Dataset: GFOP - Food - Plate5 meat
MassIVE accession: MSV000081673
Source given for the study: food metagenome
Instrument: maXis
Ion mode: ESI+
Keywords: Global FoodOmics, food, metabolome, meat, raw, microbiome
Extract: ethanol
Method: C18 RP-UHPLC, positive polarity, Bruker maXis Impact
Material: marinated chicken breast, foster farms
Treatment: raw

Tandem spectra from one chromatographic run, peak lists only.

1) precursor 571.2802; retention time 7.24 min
[135.0429,9]
[166.0850,42]
[184.0725,100]
[192.0991,7]
[201.0535,12]
[225.0529,7]
[251.1759,33]
[310.1473,10]
[338.1379,11]
[373.1072,12]
[458.1971,17]
[459.1986,7]
[486.1919,28]
[487.1937,11]

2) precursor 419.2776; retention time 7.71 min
[184.0700,8]
[296.2418,6]
[419.2773,100]

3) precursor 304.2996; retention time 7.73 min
[80.0502,11]
[304.2998,100]

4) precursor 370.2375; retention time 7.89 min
[98.0939,6]
[112.0714,7]
[131.0498,10]
[133.0679,4]
[135.0439,100]
[145.0614,6]
[161.0580,9]
[175.0752,4]
[306.2764,6]
[370.2341,48]

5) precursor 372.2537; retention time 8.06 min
[81.0715,3]
[86.0976,5]
[95.0832,5]
[112.0748,12]
[131.0000,7]
[135.0437,100]
[136.0445,9]
[149.0112,6]
[167.0216,5]
[223.0499,4]
[250.2145,8]
[263.2360,8]
[337.2061,25]
[372.2531,70]

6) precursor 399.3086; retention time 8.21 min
[124.9979,5]
[163.0130,6]
[175.0136,29]
[184.0746,7]
[231.0778,20]
[298.2673,5]
[331.2136,10]
[337.2039,8]
[338.2098,7]
[339.1855,5]
[339.2187,12]
[340.2289,6]
[357.2294,11]
[399.3091,100]

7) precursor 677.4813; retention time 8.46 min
[184.0729,100]
[353.2643,14]
[675.4045,5]
[677.4797,85]

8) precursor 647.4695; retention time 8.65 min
[184.0668,4]
[647.4686,100]

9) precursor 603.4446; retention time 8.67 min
[600.4526,4]
[601.4562,2]
[603.4451,100]

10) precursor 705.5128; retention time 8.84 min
[184.0721,16]
[339.2862,3]
[703.4688,1]
[705.5102,100]

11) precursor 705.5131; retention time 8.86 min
[184.0732,52]
[313.2699,4]
[339.2948,4]
[705.5138,100]

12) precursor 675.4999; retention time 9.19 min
[184.0722,9]
[313.2650,4]
[672.5060,19]
[673.5168,10]
[675.5035,100]

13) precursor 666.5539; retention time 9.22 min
[73.0663,37]
[145.1216,100]
[184.0732,8]
[622.0261,25]
[664.4398,9]
[664.9525,9]

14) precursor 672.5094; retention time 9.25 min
[670.4572,20]
[670.9568,12]
[672.5078,100]

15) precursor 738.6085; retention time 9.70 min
[73.0664,2]
[145.1218,9]
[184.0733,100]
[185.0751,5]

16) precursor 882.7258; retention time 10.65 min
[73.0658,24]
[145.1214,100]
[146.1264,10]
[184.0728,3]
[217.1785,7]
[289.2405,4]
[305.9794,61]
[306.9772,9]
[325.0044,4]
[627.5312,5]
[879.7427,5]
[880.5070,4]

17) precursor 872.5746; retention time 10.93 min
[81.0312,3]
[157.1194,3]
[417.2422,4]
[475.2889,3]
[533.3271,6]
[591.3899,2]
[649.4103,3]
[707.4789,3]
[765.4966,5]
[869.7153,10]
[870.0880,3]
[870.6096,2]
[870.7117,7]
[872.5750,100]

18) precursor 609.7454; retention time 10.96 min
[389.2537,6]
[438.2866,6]
[609.7459,100]

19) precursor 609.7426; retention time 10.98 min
[389.2534,6]
[505.3336,11]
[607.3999,5]
[609.7463,100]

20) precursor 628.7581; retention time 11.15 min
[175.1311,4]
[447.2918,4]
[628.7595,100]

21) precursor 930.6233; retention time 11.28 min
[87.0438,6]
[184.0755,9]
[200.1188,4]
[417.2462,5]
[475.2884,4]
[533.3242,5]
[579.5386,4]
[591.3688,4]
[607.5692,5]
[649.4175,5]
[765.5058,4]
[823.5260,5]
[928.6348,3]
[930.6110,100]

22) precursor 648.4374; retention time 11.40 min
[252.2660,4]
[264.2683,27]
[265.2732,8]
[282.2791,7]
[337.1035,4]
[505.3279,4]
[563.3741,3]
[648.4418,100]

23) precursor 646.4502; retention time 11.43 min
[186.1211,16]
[252.2697,24]
[264.2706,100]
[282.2805,20]
[371.2415,21]
[389.2554,19]
[438.2883,28]
[438.7883,14]
[447.2837,14]
[467.3122,16]
[505.3376,30]
[621.4272,15]
[632.4272,14]
[643.4370,23]

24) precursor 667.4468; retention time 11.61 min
[447.2954,6]
[667.4501,100]

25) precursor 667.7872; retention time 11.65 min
[389.2508,4]
[394.2476,6]
[409.2672,4]
[417.2417,5]
[447.2969,4]
[467.2991,4]
[467.8083,4]
[475.2851,7]
[496.3495,4]
[505.3333,4]
[554.3644,5]
[621.4157,4]
[651.4337,6]
[667.7866,100]

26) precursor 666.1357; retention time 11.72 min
[417.2479,58]
[438.2898,69]
[438.7863,56]
[447.2919,81]
[467.3083,82]
[467.8135,57]
[496.8322,100]
[505.3350,86]
[554.3641,71]
[568.3674,53]
[621.4122,70]
[651.4265,64]
[662.7836,58]
[663.4601,62]

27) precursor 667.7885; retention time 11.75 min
[313.2026,3]
[380.2445,3]
[389.2525,4]
[409.7665,3]
[438.2838,5]
[447.2876,6]
[496.8296,3]
[506.3317,3]
[563.3848,4]
[621.4141,3]
[667.7878,100]

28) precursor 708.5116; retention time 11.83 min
[439.2032,17]
[440.2113,5]
[495.2661,79]
[496.2712,27]
[497.2690,5]
[551.3295,96]
[552.3323,36]
[553.3360,7]
[607.3901,77]
[608.3932,46]
[609.3854,6]
[663.4543,100]
[664.4568,46]
[665.4600,10]

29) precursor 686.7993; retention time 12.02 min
[117.0902,2]
[409.2685,5]
[438.2879,3]
[447.3045,3]
[467.3092,3]
[467.8102,3]
[684.4166,2]
[686.7995,100]

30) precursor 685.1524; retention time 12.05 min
[380.7446,50]
[409.2698,73]
[438.2883,95]
[447.3054,58]
[467.3116,54]
[496.3290,54]
[505.3268,71]
[525.3431,59]
[525.8466,52]
[621.4102,79]
[622.4234,52]
[679.4479,100]
[682.1379,89]
[683.4351,89]

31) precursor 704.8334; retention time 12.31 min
[409.2754,53]
[438.2881,100]
[496.3391,31]
[690.8060,33]

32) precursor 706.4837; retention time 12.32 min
[438.7954,3]
[447.3040,3]
[467.3154,4]
[467.8140,3]
[505.3407,4]
[704.5057,3]
[706.4820,100]

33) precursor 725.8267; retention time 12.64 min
[505.3353,6]
[725.8317,100]

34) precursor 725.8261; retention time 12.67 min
[525.8481,4]
[679.4605,4]
[725.8301,100]

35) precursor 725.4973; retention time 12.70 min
[438.2938,9]
[496.3326,5]
[685.4417,4]
[725.4957,100]

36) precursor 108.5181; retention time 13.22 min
[57.9381,52]
[92.9477,43]
[97.0088,100]
[99.9476,27]
[101.9490,35]
[106.0158,74]
